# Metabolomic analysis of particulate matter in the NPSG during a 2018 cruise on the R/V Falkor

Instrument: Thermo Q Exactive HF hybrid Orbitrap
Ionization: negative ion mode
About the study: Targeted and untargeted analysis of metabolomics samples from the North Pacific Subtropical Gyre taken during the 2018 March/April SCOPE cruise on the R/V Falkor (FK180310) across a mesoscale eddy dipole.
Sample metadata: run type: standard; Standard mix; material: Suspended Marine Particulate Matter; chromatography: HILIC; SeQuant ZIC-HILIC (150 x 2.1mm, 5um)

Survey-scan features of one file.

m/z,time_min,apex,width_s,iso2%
267.100,0.10,7.1e5,5,-
217.073,0.10,6.6e5,3,-
165.019,0.10,6.4e5,5,-
185.118,0.10,6.3e5,5,-
241.217,0.10,6.3e5,5,-
162.078,0.10,5.8e5,4,-
383.890,0.10,5.6e5,3,-
256.927,0.10,4.9e5,4,-
227.069,0.10,4.8e5,5,-
115.039,0.10,4.7e5,6,-
154.061,0.11,7.5e5,5,-
84.019,0.11,7.5e5,8,-
101.060,0.11,6.3e5,7,-
71.013,0.11,4.3e5,7,-
227.374,0.14,2.2e5,6,-
60.957,0.16,2.1e5,4,-
138.910,0.16,1.1e5,22,-
118.926,0.22,2.8e5,28,-
99.044,0.23,1.8e5,28,-
275.150,0.23,8.2e4,4,-
111.044,0.25,1.1e5,11,-
195.905,0.27,2.1e5,19,-
263.114,0.27,1.1e5,8,-
199.134,0.27,9.5e4,6,-
61.017,0.28,6.2e5,4,-
60.869,0.28,4.7e5,5,-
303.145,0.28,1.2e5,13,-
241.108,0.28,1.1e5,15,-
60.967,0.30,4.3e5,8,-
227.370,0.30,1.9e5,9,-
146.024,0.31,1.3e5,17,-
169.086,0.31,1.1e5,51,-
60.967,0.33,5.0e5,8,-
315.145,0.33,1.2e5,15,-
239.140,0.33,1.2e5,18,-
136.051,0.34,7.3e5,5,-
121.051,0.34,7.0e5,5,-
61.017,0.34,6.3e5,7,-
66.009,0.34,6.3e5,6,-
111.055,0.34,5.7e5,6,-
163.062,0.34,5.4e5,5,-
130.040,0.34,5.2e5,5,-
122.035,0.34,5.1e5,5,-
124.051,0.34,4.7e5,7,-
162.067,0.34,3.2e5,5,-
61.036,0.34,1.6e5,11,-
116.024,0.34,1.4e5,8,-
127.050,0.34,1.4e5,8,-
174.067,0.34,9.1e4,6,-
110.035,0.36,5.4e5,5,-
95.024,0.36,5.0e5,6,-
125.035,0.36,3.8e5,6,-
184.062,0.36,1.8e5,12,-
140.046,0.36,1.4e5,6,-
183.067,0.36,1.4e5,8,-
83.049,0.36,1.1e5,14,-
227.092,0.37,1.0e5,9,-
227.365,0.39,1.9e5,13,-
225.089,0.41,1.6e5,9,-
283.907,0.41,1.5e5,12,-
331.177,0.41,9.0e4,9,-
213.089,0.42,2.3e5,14,-
160.051,0.42,2.3e5,11,-
89.013,0.42,1.9e5,8,-
169.098,0.44,1.2e5,11,-
285.135,0.44,1.0e5,16,-
196.063,0.45,8.5e4,5,-
375.203,0.47,1.3e5,33,-
378.874,0.47,1.1e5,20,-
141.000,0.47,9.7e4,6,-
165.019,0.48,1.3e5,18,-
89.023,0.48,1.2e5,20,-
261.135,0.48,8.6e4,9,-
280.265,0.50,1.2e5,7,-
409.867,0.50,1.1e5,11,-
363.167,0.50,1.1e5,7,-
373.188,0.50,9.1e4,8,-
128.034,0.50,7.9e4,12,-
345.888,0.51,1.6e5,11,-
60.976,0.51,1.4e5,5,-
61.009,0.55,1.7e5,51,-
61.005,0.55,1.3e5,9,-
151.039,0.55,8.4e4,7,-
245.140,0.55,8.1e4,11,-
103.039,0.55,8.0e4,8,-
227.357,0.56,1.9e5,10,-
389.871,0.56,1.6e5,10,-
331.177,0.56,9.6e4,13,-
111.044,0.56,8.6e4,6,-
65.013,0.58,7.4e5,6,-
105.045,0.58,7.2e5,5,-
134.071,0.58,1.5e5,6,-
331.140,0.58,1.1e5,16,-
345.155,0.58,9.3e4,6,-
250.921,0.59,1.6e5,13,-
92.049,0.61,1.1e5,8,-
102.055,0.61,1.1e5,28,-
60.957,0.62,1.6e5,6,-
315.146,0.64,1.1e5,11,-
60.869,0.65,5.2e5,7,-
